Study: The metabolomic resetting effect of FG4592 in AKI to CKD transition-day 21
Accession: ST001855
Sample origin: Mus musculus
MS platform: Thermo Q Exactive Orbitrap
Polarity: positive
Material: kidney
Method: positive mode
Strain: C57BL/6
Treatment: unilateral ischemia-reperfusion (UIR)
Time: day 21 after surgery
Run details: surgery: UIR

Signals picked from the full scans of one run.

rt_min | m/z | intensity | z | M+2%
0.52 | 179.0 | 4.2e6 | 1 | 6
0.52 | 166.0 | 4.1e6 | 1 | 11
0.52 | 94.0 | 3.5e6 | - | -
0.52 | 288.3 | 2.9e6 | - | -
0.52 | 182.0 | 2.7e6 | 1 | 13
0.52 | 145.0 | 2.5e6 | - | -
0.52 | 99.5 | 2.5e6 | - | -
0.52 | 225.0 | 2.1e6 | - | -
0.52 | 110.5 | 2.1e6 | - | -
0.52 | 130.5 | 2.0e6 | - | -
0.52 | 187.0 | 2.0e6 | 1 | 15
0.52 | 89.5 | 1.9e6 | - | -
0.52 | 115.0 | 1.7e6 | - | -
0.52 | 183.0 | 1.6e6 | 1 | -
0.52 | 130.5 | 1.6e6 | - | -
0.52 | 132.0 | 1.5e6 | - | -
0.52 | 183.0 | 1.4e6 | - | -
0.52 | 113.0 | 1.3e6 | - | -
0.52 | 205.0 | 1.1e6 | 1 | -
0.52 | 100.5 | 8.8e5 | - | -
0.52 | 108.0 | 7.9e5 | - | -
0.52 | 152.1 | 7.4e5 | - | -
0.52 | 331.3 | 7.3e5 | - | -
0.52 | 90.0 | 7.0e5 | - | -
0.52 | 277.1 | 6.3e5 | - | -
0.52 | 313.3 | 6.2e5 | - | -
0.52 | 217.2 | 6.0e5 | - | -
0.52 | 195.1 | 4.8e5 | - | -
0.52 | 198.0 | 4.3e5 | - | -
0.52 | 199.1 | 4.2e5 | - | -
0.52 | 182.0 | 4.1e5 | - | -
0.52 | 193.0 | 4.1e5 | - | -
0.52 | 282.9 | 3.9e5 | - | -
0.52 | 256.3 | 3.6e5 | - | -
0.52 | 171.0 | 2.8e5 | - | -
0.52 | 208.0 | 2.3e5 | - | -
0.52 | 352.3 | 2.1e5 | - | -
0.53 | 137.0 | 3.3e6 | 1 | 22
0.53 | 102.1 | 3.2e6 | - | -
0.53 | 142.0 | 1.6e6 | - | -
0.53 | 190.0 | 1.3e6 | - | -
0.53 | 90.1 | 8.7e5 | - | -
0.53 | 142.0 | 7.1e5 | - | -
0.53 | 120.0 | 5.4e5 | - | -
0.53 | 187.0 | 4.7e5 | - | -
0.53 | 302.2 | 3.4e5 | - | -
0.53 | 121.0 | 3.0e5 | - | -
0.53 | 195.1 | 2.7e5 | - | -
0.53 | 219.2 | 2.7e5 | - | -
0.53 | 170.0 | 2.2e5 | - | -
0.55 | 144.1 | 4.0e6 | - | -
0.55 | 128.1 | 2.9e6 | 1 | -
0.55 | 83.1 | 2.7e6 | 1 | -
0.55 | 196.0 | 2.6e6 | - | -
0.55 | 89.5 | 2.5e6 | - | -
0.55 | 129.1 | 2.4e6 | - | -
0.55 | 110.5 | 2.2e6 | - | -
0.55 | 205.1 | 1.9e6 | 1 | -
0.55 | 109.0 | 1.8e6 | - | -
0.55 | 153.0 | 1.7e6 | - | -
0.55 | 140.0 | 1.5e6 | - | -
0.55 | 196.0 | 1.3e6 | - | -
0.55 | 153.0 | 6.5e5 | - | -
0.55 | 156.0 | 5.7e5 | - | -
0.55 | 99.0 | 5.5e5 | - | -
0.55 | 100.1 | 5.5e5 | - | -
0.55 | 235.0 | 5.1e5 | - | -
0.55 | 224.0 | 4.9e5 | - | -
0.55 | 98.0 | 4.6e5 | - | -
0.55 | 96.0 | 3.6e5 | - | -
0.55 | 164.1 | 3.0e5 | - | -
0.55 | 162.0 | 2.6e5 | - | -
0.55 | 224.1 | 2.5e5 | - | -
0.55 | 147.0 | 2.5e5 | - | -
0.55 | 201.0 | 2.3e5 | - | -
0.55 | 187.1 | 2.1e5 | - | -
0.58 | 200.0 | 4.3e6 | 1 | -
0.58 | 172.0 | 3.3e6 | - | -
0.58 | 173.0 | 2.3e6 | 1 | 30
0.58 | 115.0 | 2.1e6 | - | -
0.58 | 130.1 | 1.5e6 | - | -
0.58 | 136.1 | 1.4e6 | 1 | 16
0.58 | 111.0 | 1.3e6 | - | -
0.58 | 146.1 | 1.1e6 | - | -
0.58 | 114.1 | 9.0e5 | - | -
0.58 | 138.1 | 8.9e5 | - | -
0.58 | 167.0 | 7.0e5 | - | -
0.58 | 228.0 | 6.6e5 | - | -
0.58 | 97.5 | 5.4e5 | - | -
0.58 | 113.0 | 4.9e5 | - | -
0.58 | 99.0 | 4.7e5 | - | -
0.58 | 136.0 | 4.4e5 | - | -
0.58 | 223.1 | 4.1e5 | - | -
0.58 | 169.1 | 4.1e5 | - | -
0.58 | 122.5 | 3.8e5 | - | -
0.58 | 122.1 | 3.7e5 | - | -
0.58 | 105.1 | 3.6e5 | - | -
0.58 | 168.1 | 3.3e5 | - | -
0.58 | 204.1 | 3.3e5 | - | -
0.58 | 180.1 | 2.9e5 | - | -
